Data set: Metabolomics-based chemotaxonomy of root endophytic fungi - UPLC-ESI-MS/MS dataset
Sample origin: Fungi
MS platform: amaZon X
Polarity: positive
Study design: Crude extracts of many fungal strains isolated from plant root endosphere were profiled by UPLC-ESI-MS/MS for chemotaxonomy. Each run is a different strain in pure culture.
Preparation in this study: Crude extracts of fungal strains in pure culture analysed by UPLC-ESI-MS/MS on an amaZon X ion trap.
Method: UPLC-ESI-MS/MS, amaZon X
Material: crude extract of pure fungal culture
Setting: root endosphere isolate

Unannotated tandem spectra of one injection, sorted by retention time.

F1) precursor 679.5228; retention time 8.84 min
322.8983 713
367.0449 758
385.3694 663
389.9905 697
433.1927 768
434.0953 801
549.0911 718
561.9930 676
609.1359 999
659.2651 749

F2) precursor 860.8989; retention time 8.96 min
548.1281 283
565.2079 361
717.4595 210
719.3990 205
754.4641 313
825.4537 260
840.3151 207
841.0317 185
842.5476 932
843.4658 999

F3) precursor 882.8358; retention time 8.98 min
484.0223 493
769.5364 662
835.7075 690
837.1566 595
848.5212 778
849.3351 922
849.5698 580
864.3088 999
864.4808 486
865.2453 619

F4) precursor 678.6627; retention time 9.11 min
336.0007 781
351.9467 222
449.0304 133
451.0563 255
465.0435 456
549.2357 270
565.2042 528
566.2615 190
578.2440 999
579.2814 218

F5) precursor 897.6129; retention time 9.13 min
738.6375 382
808.2719 391
815.4330 529
817.5753 996
849.9423 389
852.3657 442
862.2513 376
877.5266 999
878.4954 674
879.5561 576

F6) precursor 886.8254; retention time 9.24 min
434.0172 148
548.1663 290
549.1306 106
565.1847 458
755.4139 105
773.4484 167
780.4178 86
851.5164 196
868.5179 999
869.5093 597

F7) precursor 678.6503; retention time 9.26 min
336.0539 981
417.0265 335
465.1807 520
551.2513 376
563.2618 328
565.2920 428
578.2047 999
658.0208 430
659.1953 504
661.0651 413

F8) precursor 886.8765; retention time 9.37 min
296.9905 302
321.8945 344
565.2068 938
566.1442 292
755.4301 999
763.4283 320
803.3837 326
866.4361 409
868.4763 699
869.4388 673

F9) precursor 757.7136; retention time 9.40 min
251.0154 187
269.0740 166
287.0294 655
409.1240 169
435.1578 999
453.1190 498
721.3813 303
738.7952 272
739.3337 372
740.3712 323

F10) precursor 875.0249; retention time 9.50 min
434.0243 143
534.1495 275
551.1637 478
552.1534 165
768.4349 142
775.4277 136
839.4983 215
856.5779 999
857.5313 761
858.4711 141

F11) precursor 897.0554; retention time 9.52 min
634.3691 239
753.4147 258
783.4231 209
797.4533 999
798.4328 404
815.5952 392
816.5959 201
852.5302 490
878.5913 423
879.5678 307

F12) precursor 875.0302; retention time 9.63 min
534.1150 140
548.1376 228
551.1802 272
565.1962 226
761.4785 137
839.5468 231
840.5086 145
856.5717 999
857.5063 989
858.4576 290

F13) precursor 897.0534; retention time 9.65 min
753.4407 267
783.4432 999
784.5009 503
797.4666 819
798.4692 344
814.5384 427
815.5085 315
852.5506 513
878.5258 632
879.5355 605

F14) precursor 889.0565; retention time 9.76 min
434.0367 169
548.1771 300
565.2096 536
566.1918 177
775.4791 147
782.4988 102
853.5145 240
870.5864 999
871.5455 671
872.4370 97

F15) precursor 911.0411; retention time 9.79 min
634.3907 286
753.4740 218
779.4918 163
797.5003 999
798.4453 395
799.4803 117
866.5450 442
867.5341 185
892.5530 323
893.5508 218

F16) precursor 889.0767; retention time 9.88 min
434.0254 115
548.1937 290
565.2200 471
566.1713 136
775.4766 147
782.4519 114
853.5499 164
870.6174 999
871.5345 724
872.5137 115

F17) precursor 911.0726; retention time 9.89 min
634.3959 224
751.4174 132
753.4310 199
779.4770 175
797.5106 999
798.4785 449
866.5643 391
867.5527 195
892.5711 333
893.6074 206

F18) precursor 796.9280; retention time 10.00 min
368.0561 199
551.2455 155
569.2667 299
570.2506 62
595.3088 165
696.3961 999
697.3638 388
698.4132 78
724.3932 346
725.3766 138

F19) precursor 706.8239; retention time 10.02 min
336.0350 300
350.0564 999
352.0141 306
366.0190 339
479.1144 329
577.3143 283
579.2322 710
580.2552 266
593.2673 270
606.3458 249

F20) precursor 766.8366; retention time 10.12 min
291.1368 217
335.0862 79
353.0431 74
623.2736 68
666.3085 66
684.3608 177
685.3823 62
705.5185 52
749.4485 999
750.3579 225

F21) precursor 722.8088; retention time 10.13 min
291.1030 174
335.0638 51
475.1630 56
493.1468 167
494.1606 56
620.3182 328
621.3215 119
661.3251 55
705.3999 999
706.3529 250

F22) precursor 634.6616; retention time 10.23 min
308.0115 308
336.0112 915
336.9486 146
421.0514 433
449.1227 200
521.1651 999
522.1343 201
549.2070 581
550.2089 132
617.2804 408

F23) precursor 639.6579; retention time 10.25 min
242.9296 136
270.9576 151
286.9947 273
330.9652 116
374.9984 411
391.0371 179
513.1353 556
553.1967 999
554.2394 415
555.2880 205

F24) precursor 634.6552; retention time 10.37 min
291.0575 159
307.9837 261
336.0142 720
421.0602 351
449.1219 154
521.1800 672
522.1980 181
549.1913 420
617.3434 999
618.3384 140

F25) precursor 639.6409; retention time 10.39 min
286.9745 310
330.9740 256
347.0125 269
375.0565 994
390.9941 322
419.0050 211
513.0922 779
514.1490 325
553.1772 999
554.2244 198

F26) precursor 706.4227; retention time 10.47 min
350.0369 525
352.0368 757
479.1511 357
577.2329 227
579.2494 999
580.2273 284
626.3013 208
648.3524 299
688.3397 645
689.3563 247

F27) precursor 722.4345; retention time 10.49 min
350.0719 403
366.0625 165
368.0447 106
493.1584 142
577.2964 281
593.3104 503
594.3281 163
595.3033 999
596.2947 294
720.4161 263

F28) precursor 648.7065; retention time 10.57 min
321.9899 324
336.0379 999
336.9971 142
435.0561 370
449.1368 166
463.0583 134
521.1497 130
535.1993 836
536.2162 240
549.2238 491

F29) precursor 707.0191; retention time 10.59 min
350.0502 122
351.9955 109
579.2596 265
593.2649 115
626.3303 999
627.2924 313
634.3395 127
648.3311 195
688.3629 378
689.3084 140

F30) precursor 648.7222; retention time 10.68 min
307.9819 510
336.0280 757
350.0600 642
421.0299 242
435.0565 397
463.1309 353
521.1448 750
535.1899 999
563.2397 796
564.2882 267
